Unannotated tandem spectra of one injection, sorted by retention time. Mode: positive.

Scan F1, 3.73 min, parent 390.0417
373.3275:92%  373.3071:39%
373.2221:92%  373.1966:30%
373.1721:37%  355.2777:38%
355.2513:58%  349.0607:100%
348.9934:45%  329.9943:69%
307.1566:59%  285.9237:45%
265.1155:25%  180.9698:26%
149.0257:65%  100.1146:24%
88.1153:84%  84.0860:28%

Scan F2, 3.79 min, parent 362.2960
345.2736:54%  345.1820:44%
327.2969:47%  327.2828:52%
327.2486:70%  302.0429:61%
279.1932:28%  260.9539:34%
260.0008:27%  253.2564:26%
241.9886:100%  240.9883:52%
215.1710:30%  202.1712:41%
172.9417:33%  163.0734:26%
157.0895:27%  131.0844:24%

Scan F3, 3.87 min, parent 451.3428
451.3478:100%  433.3274:2%
419.3409:1%  392.2878:6%
391.2030:4%  391.1736:2%
356.9322:4%  328.9353:1%
286.9534:1%  268.0401:1%
267.1442:2%  149.0261:2%
102.1292:2%  89.1206:2%
61.0916:2%  60.0839:6%
60.0650:2%  59.0635:20%

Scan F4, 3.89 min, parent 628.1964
628.1917:65%  611.1710:7%
593.1611:10%  445.1228:25%
429.0869:18%  414.2640:3%
413.2704:4%  389.1649:3%
371.1025:99%  355.0693:100%
341.0182:19%  297.0814:5%
281.0521:24%  267.0005:24%
238.1512:5%  223.0636:20%
207.0322:7%

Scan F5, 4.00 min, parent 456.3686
456.3641:73%  439.3398:100%
421.3383:18%  415.2681:28%
397.3231:8%  395.3554:9%
379.3127:15%  361.3131:13%
358.9571:14%  355.3483:8%
351.3232:49%  335.3280:8%
333.3183:33%  317.3207:14%
315.3069:21%  111.1163:7%
88.1136:7%  69.0748:9%

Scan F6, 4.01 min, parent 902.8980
902.8951:5%  886.3669:74%
885.3644:100%  808.3224:4%
807.3185:8%  768.2903:5%
767.2874:11%  689.2413:4%
649.2098:3%

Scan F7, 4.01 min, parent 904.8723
904.8669:12%  889.3774:3%
888.3755:21%  887.3719:100%
886.3688:9%  885.3656:35%
809.3234:6%  769.2910:7%

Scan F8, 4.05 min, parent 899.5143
892.3888:8%  892.3652:11%
891.3729:100%  881.5299:4%
714.5057:9%  428.2873:5%
427.2773:5%

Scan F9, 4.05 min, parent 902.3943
902.3931:13%  887.7648:6%
887.5432:6%  887.3220:9%
887.0869:7%  886.6157:4%
886.3665:13%  885.3660:100%
807.3190:13%  767.2880:15%
729.2738:3%  689.2419:7%
649.2104:6%

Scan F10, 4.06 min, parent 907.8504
907.8503:100%  890.3870:10%
888.3873:4%  885.3631:11%
807.3133:8%  767.2839:6%

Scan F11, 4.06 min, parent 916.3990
916.4100:31%  908.3554:12%
907.3527:5%  902.4016:12%
885.3673:100%  807.3214:7%
767.2947:8%  689.2609:4%
649.2200:3%

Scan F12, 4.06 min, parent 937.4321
937.4371:9%  902.3940:21%
885.3677:100%  807.3223:4%
767.2855:4%

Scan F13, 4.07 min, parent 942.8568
942.8655:83%  904.3403:100%
885.3736:42%

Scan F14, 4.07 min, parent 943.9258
935.3862:5%  905.8506:5%
905.3442:59%  904.8357:8%
904.3438:9%  903.3964:7%
902.4354:3%  902.3992:13%
886.3711:79%  885.3618:100%
807.3222:4%  768.2732:4%
767.2849:7%  59.0629:8%

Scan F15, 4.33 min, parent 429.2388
429.2412:100%  411.3625:2%
383.3528:1%  383.3283:4%
369.3246:1%  342.2075:1%
332.8469:1%  324.9402:1%
309.1977:1%  309.0598:1%
308.8166:1%  102.1292:1%
89.1167:1%  88.1122:2%

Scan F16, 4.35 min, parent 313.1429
313.1383:52%  296.1938:10%
221.1615:3%  221.1142:4%
205.0866:25%  149.0232:100%
121.0312:5%  91.0549:93%
88.1107:5%  65.0366:4%

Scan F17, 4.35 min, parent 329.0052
329.0042:100%  312.3246:17%
253.0057:12%  252.9922:20%
251.0016:17%  242.1509:3%
183.9918:3%  176.9911:28%
174.9924:38%  98.9854:97%
88.1174:9%

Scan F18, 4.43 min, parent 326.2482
309.2264:27%  309.1995:11%
284.1589:16%  284.1121:9%
281.1696:7%  249.1528:7%
243.1853:9%  239.1609:8%
239.1404:5%  225.0961:10%
225.0808:6%  208.1740:6%
197.0813:5%  175.1355:5%
89.1113:5%  88.1143:100%
73.0302:6%  59.0537:10%

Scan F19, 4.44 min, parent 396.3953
396.3964:96%  379.3386:7%
379.2755:8%  379.1993:3%
354.1861:4%  351.3519:7%
295.1995:7%  102.1293:3%
88.1134:8%  59.0634:100%

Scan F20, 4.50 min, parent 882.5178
882.5165:74%  697.5084:100%
696.5064:27%  695.5032:15%

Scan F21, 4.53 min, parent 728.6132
728.6193:8%  391.2832:100%
338.3452:5%  338.3300:4%
279.1595:14%  261.1492:7%
167.0337:14%  149.0234:41%

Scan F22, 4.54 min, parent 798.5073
798.5084:74%  780.5537:5%
408.3145:4%  391.2848:100%
279.1600:8%  261.1503:3%
184.0739:10%  167.0343:6%
149.0238:19%

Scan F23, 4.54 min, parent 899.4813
899.4850:100%  882.5194:6%
880.5093:15%  831.4470:12%
831.4201:17%  781.5297:2%
695.5093:74%  622.4848:12%
503.1873:62%  184.0722:7%

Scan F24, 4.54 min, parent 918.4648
918.4606:100%  831.4247:20%
733.4597:3%  503.1856:40%
223.9706:2%

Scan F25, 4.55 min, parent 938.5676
938.5631:100%  935.5749:2%
880.5155:13%  878.5732:1%
697.4907:1%  696.5130:1%
695.5023:15%  59.0633:2%

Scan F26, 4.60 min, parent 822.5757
804.5532:100%  681.5076:12%
663.4985:4%  184.0733:26%

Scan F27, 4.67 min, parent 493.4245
476.3015:7%  420.3668:4%
103.1316:26%  102.1283:100%

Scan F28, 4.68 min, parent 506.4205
506.4195:79%  433.3876:33%
432.3838:6%  367.3413:5%
123.1180:5%  88.1137:100%

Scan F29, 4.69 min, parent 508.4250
508.4268:100%  491.2954:6%
490.4300:3%  478.7032:5%
435.4044:9%  434.3908:7%
421.2537:5%  407.4028:2%
407.2405:2%  224.0257:3%
191.1085:5%  149.0244:2%
118.1240:29%  117.1048:3%
90.1215:2%  89.1170:18%
88.1130:48%  86.0958:2%

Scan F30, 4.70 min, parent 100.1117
100.1146:84%  83.0881:87%
55.0572:100%  53.0433:3%

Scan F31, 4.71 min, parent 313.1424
313.1410:61%  296.2242:10%
296.2040:12%  239.0762:8%
212.1264:8%  205.1006:3%
205.0858:19%  169.0989:4%
149.0231:100%  128.0845:7%
91.0558:73%  59.0679:4%

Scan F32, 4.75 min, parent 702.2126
702.2110:100%  685.1958:3%
667.1721:15%  519.1382:3%
503.1129:3%  463.1265:2%
445.1184:37%  429.0892:39%
371.1013:52%  355.0700:59%
341.0189:25%  315.0900:3%
297.0822:7%  281.0509:15%
266.9997:11%  223.0639:12%
207.0315:3%  184.0725:5%

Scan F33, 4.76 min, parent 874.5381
874.5308:90%  857.5166:19%
733.4761:7%  689.6381:8%
597.4881:100%  313.2727:6%
184.0739:4%

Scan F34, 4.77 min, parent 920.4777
920.4744:100%  833.4429:20%
505.2024:46%  503.1852:3%

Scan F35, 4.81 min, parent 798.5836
391.2846:100%  279.1596:7%
167.0339:6%  149.0236:19%

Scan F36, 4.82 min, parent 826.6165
808.5547:7%  808.5073:4%
667.5247:3%  641.5126:4%
503.4620:6%  436.3391:17%
419.3154:81%  408.3151:3%
391.2839:100%  293.1753:3%
279.1614:8%  275.1635:10%
261.1457:4%  184.0732:6%
167.0332:7%  149.0237:26%
127.1503:4%

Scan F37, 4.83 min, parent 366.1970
331.2403:4%  324.1910:4%
296.9173:4%  284.2943:8%
279.0923:100%  223.1078:7%
201.0450:19%  181.0519:4%
127.0859:3%  88.1135:42%

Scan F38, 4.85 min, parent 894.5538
894.5552:100%  709.5323:3%
695.5014:25%  504.4607:53%
503.4549:47%  184.0717:5%

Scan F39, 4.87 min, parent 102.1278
102.1294:100%  60.0844:31%
60.0482:52%  58.0680:2%

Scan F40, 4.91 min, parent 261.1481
244.1574:6%  226.1884:6%
226.1544:5%  201.0995:9%
201.0626:25%  201.0158:6%
200.0595:5%  160.0344:18%
159.9990:9%  159.0320:34%
158.9973:13%  141.0338:6%
141.0035:19%  140.0002:15%
99.9786:36%  98.9762:100%
88.1156:6%  54.9901:7%

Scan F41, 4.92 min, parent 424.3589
424.3620:100%  407.3974:9%
407.3612:4%  407.3372:29%
389.3221:3%  337.2224:11%
325.2842:10%  325.2097:3%
323.2288:2%  279.1614:3%
239.1489:70%  226.1756:5%
177.1213:3%  151.0923:4%
149.0244:5%  133.0848:12%
89.0623:6%  88.1146:5%

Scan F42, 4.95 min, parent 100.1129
100.1139:82%  83.0868:72%
55.0571:100%  53.0413:5%

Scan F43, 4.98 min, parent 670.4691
670.4661:100%  653.4410:42%
625.4062:11%  519.3581:8%
505.3576:2%  501.3544:6%
385.2925:25%  279.1869:5%
239.2365:5%  135.0808:2%
119.0909:2%  119.0785:2%
105.0670:1%

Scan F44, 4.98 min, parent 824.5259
807.5014:5%  806.5952:14%
806.5485:71%  788.5421:5%
709.6255:5%  695.5003:100%
695.4641:5%  683.5332:6%
668.4359:17%  665.5388:6%
665.5095:39%  639.5291:21%
624.4974:11%  623.5120:7%
385.2681:9%  262.0401:8%
184.0882:6%  184.0698:27%

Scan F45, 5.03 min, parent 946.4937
946.4935:100%  901.3492:3%
859.4557:18%  531.2174:53%
503.1848:2%

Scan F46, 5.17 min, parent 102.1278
102.1294:100%  60.0842:35%
60.0475:51%  58.0665:2%

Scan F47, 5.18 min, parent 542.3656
542.3653:89%  525.4078:17%
525.3981:7%  525.3657:17%
525.3383:18%  524.3779:3%
507.3393:100%  495.2941:19%
477.2956:3%  459.2792:3%
253.0378:18%  235.0226:16%
225.0076:57%  222.9946:13%
207.0071:6%  196.9722:6%
166.9306:6%  88.1162:10%

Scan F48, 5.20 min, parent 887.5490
887.5499:100%  829.5518:3%
800.4098:5%  702.5383:65%
701.5426:15%  700.5389:13%
699.5466:2%  699.5295:3%
627.5256:12%  626.5257:5%
517.4700:2%

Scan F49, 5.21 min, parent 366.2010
366.1957:36%  349.2952:5%
331.9549:3%  296.9180:4%
284.2957:5%  279.0923:100%
223.1124:4%  205.0286:6%
201.0409:10%  88.1127:36%

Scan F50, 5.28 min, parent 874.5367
874.5378:100%  871.7546:1%
856.5093:1%  852.5692:1%
852.5300:1%  815.4641:15%
811.7057:1%  787.4447:1%
691.4695:14%  689.6743:1%
689.6348:1%  385.2772:1%
184.0722:1%

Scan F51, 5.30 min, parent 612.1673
612.1764:72%  595.1520:10%
595.1313:16%  487.0644:26%
457.0021:17%  371.1068:6%
355.0705:71%  299.0648:9%
297.0794:47%  281.0505:100%
268.9935:5%  266.9976:10%
265.0232:3%  248.9895:3%
223.0850:6%  223.0647:21%
207.0304:13%

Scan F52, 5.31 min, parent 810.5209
810.5165:100%  695.5030:2%
669.4892:65%  625.5193:69%
385.2727:4%  339.2908:6%

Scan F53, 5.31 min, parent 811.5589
696.5137:5%  670.4916:100%
669.4882:7%  626.5217:89%
625.5157:9%  386.2767:3%
340.2934:4%  339.2905:4%

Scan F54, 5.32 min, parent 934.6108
876.5507:100%  835.5183:3%
749.5360:11%  207.9962:3%
184.0735:7%

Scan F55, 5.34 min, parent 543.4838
543.4897:100%  526.3735:2%
526.3448:6%  525.3669:2%
508.3404:21%  508.3069:2%
470.4055:18%  404.3416:4%
254.0327:2%  236.0275:3%
226.0076:6%  225.0024:5%
208.0019:1%  123.1146:2%
59.0591:1%

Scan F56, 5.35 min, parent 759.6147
701.5576:100%  618.4568:5%
184.0731:30%

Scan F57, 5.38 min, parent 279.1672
219.0895:17%  219.0546:20%
219.0193:6%  205.0979:3%
205.0832:6%  201.0462:53%
177.0427:3%  173.0515:8%
159.0336:60%  158.9966:50%
149.0230:86%  121.0254:6%
98.9758:100%  88.1135:22%
57.0746:3%

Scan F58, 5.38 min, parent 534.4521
534.4531:100%  517.2377:3%
461.4066:6%  439.1306:6%
439.1089:4%  413.3286:3%
397.0361:11%  395.3869:3%
392.2975:5%  369.0080:4%
143.1164:6%  102.1308:3%
88.1128:81%

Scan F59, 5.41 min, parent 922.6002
922.5941:100%  905.4188:1%
878.5576:1%  864.5864:1%
864.5366:1%  862.4712:1%
835.6196:1%  835.4981:1%
835.4423:4%  723.5370:5%
723.5089:1%  691.4576:1%
532.5310:1%  532.4899:13%
531.4914:11%  507.2403:1%
507.2111:6%  184.0750:8%

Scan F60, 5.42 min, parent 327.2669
327.2695:22%  268.1420:10%
251.0448:8%  250.9992:63%
235.2080:7%  233.0298:11%
228.0940:20%  215.0277:26%
201.1151:9%  193.1611:7%
175.1468:8%  174.9925:62%
168.0560:9%  161.0901:9%
152.0628:20%  100.1108:7%
98.9849:100%  88.1140:15%

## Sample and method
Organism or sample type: Mus musculus
Study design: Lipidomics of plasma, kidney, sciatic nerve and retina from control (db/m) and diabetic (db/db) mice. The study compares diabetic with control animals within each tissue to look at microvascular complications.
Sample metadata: genotype: db/db; enos background: +/+; health: diabetic; material: retina
Project: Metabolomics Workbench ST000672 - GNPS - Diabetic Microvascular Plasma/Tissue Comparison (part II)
